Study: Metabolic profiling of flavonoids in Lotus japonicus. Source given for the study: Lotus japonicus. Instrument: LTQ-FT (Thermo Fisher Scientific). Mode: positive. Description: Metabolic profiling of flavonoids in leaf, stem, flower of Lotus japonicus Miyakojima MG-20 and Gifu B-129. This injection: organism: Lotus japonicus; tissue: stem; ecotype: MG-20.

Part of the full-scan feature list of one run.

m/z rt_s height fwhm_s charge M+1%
324.1203 1767 2.1e4 9 - -
956.4082 1767 2.0e4 11 1 48
712.2808 1768 2.4e4 6 1 20
983.9818 1768 2.2e4 10 2 88
284.2078 1773 4.1e4 6 - -
409.1850 1774 4.5e4 9 - -
627.1587 1775 3.3e4 8 1 24
344.2293 1776 3.2e4 53 - -
272.1924 1778 5.9e4 7 - -
250.2104 1778 4.5e4 13 - -
345.1459 1778 2.5e4 9 - -
903.2929 1779 5.0e4 8 1 45
300.2028 1779 2.6e4 12 - -
462.6096 1779 2.0e4 8 - -
603.2425 1779 2.0e4 10 - -
305.1583 1781 2.2e4 10 - -
295.2684 1783 7.8e4 14 - -
284.2078 1783 4.8e4 10 - -
928.6708 1783 2.8e4 7 - -
928.8131 1783 2.5e4 8 - -
928.2412 1783 4.3e4 7 - -
1082.6134 1783 3.5e4 8 3 168
928.0978 1783 3.1e4 7 - -
377.1471 1783 2.2e4 7 - -
928.3843 1784 4.8e4 7 - -
928.5274 1784 4.8e4 7 - -
376.0340 1784 2.0e4 12 - -
328.2343 1785 4.8e4 33 - -
635.2367 1785 3.1e4 8 1 46
307.0936 1786 7.3e4 3 - -
832.3278 1786 5.1e4 8 1 42
837.2835 1786 3.2e4 8 1 35
341.1397 1786 2.2e4 8 - -
294.2611 1788 3.5e4 36 - -
870.2713 1791 7.9e4 8 1 37
284.2078 1791 5.1e4 3 - -
521.2041 1791 4.0e4 11 1 28
329.0757 1792 3.4e4 11 - -
892.2532 1792 3.2e4 8 1 51
556.2414 1792 2.1e4 12 - -
460.2197 1793 1.0e5 10 1 21
465.1751 1794 8.1e4 10 1 22
295.2684 1796 9.3e4 32 - -
562.1558 1796 6.8e4 9 - -
284.2078 1796 5.4e4 6 - -
250.2104 1796 4.7e4 17 - -
557.2003 1796 1.2e5 11 1 23
540.1736 1796 5.0e4 10 1 28
447.1815 1796 2.2e4 8 - -
651.2530 1796 1.9e4 8 - -
378.1199 1797 3.7e4 9 1 22
300.2029 1798 2.3e4 22 - -
829.2440 1801 6.0e4 8 1 33
284.2079 1802 4.8e4 18 - -
1127.3169 1802 2.2e4 8 - -
531.2096 1802 2.1e4 8 - -
481.1337 1803 4.3e4 9 - -
476.1784 1805 6.0e4 9 1 20
404.1568 1805 5.9e4 13 - -
272.1924 1805 5.6e4 22 - -
328.2343 1805 3.7e4 9 1 21
409.1122 1805 3.1e4 13 - -
250.2104 1807 5.1e4 12 1 7
267.2370 1809 3.7e4 13 - -
683.2957 1809 3.3e4 7 1 33
305.1583 1811 2.3e4 22 - -
580.1689 1811 2.4e4 9 1 30
378.1199 1813 5.5e4 9 1 17
378.0309 1813 2.0e4 22 - -
562.1559 1814 8.9e4 10 1 29
578.2108 1814 6.3e4 8 1 24
838.3889 1814 3.3e4 7 1 34
926.2442 1814 2.2e4 8 1 41
643.1145 1814 2.1e4 10 - -
543.1734 1814 2.0e4 7 - -
540.1737 1815 4.7e4 9 1 27
583.1663 1815 3.3e4 7 1 29
271.1855 1815 2.2e4 20 - -
843.2240 1816 3.8e4 7 1 35
587.2115 1817 2.5e4 10 - -
267.2370 1818 4.0e4 12 - -
250.2104 1819 4.7e4 8 - -
300.2029 1819 2.6e4 106 - -
284.2079 1820 4.4e4 9 - -
376.0341 1820 2.4e4 22 1 33
548.2001 1820 2.3e4 10 - -
370.1724 1821 9.2e4 10 1 16
375.1278 1822 7.6e4 10 1 13
335.1350 1822 5.9e4 10 1 14
461.0653 1822 2.4e4 10 - -
928.3143 1822 2.0e4 7 - -
353.1457 1823 1.0e5 10 1 12
271.1854 1824 2.0e4 19 - -
328.2343 1825 3.4e4 15 - -
565.0921 1826 2.2e4 11 1 27
381.1196 1826 2.0e4 8 - -
525.1603 1826 1.3e5 10 1 23
295.2684 1827 7.3e4 5 - -
261.1319 1828 3.3e4 55 - -
250.2104 1829 4.8e4 9 - -
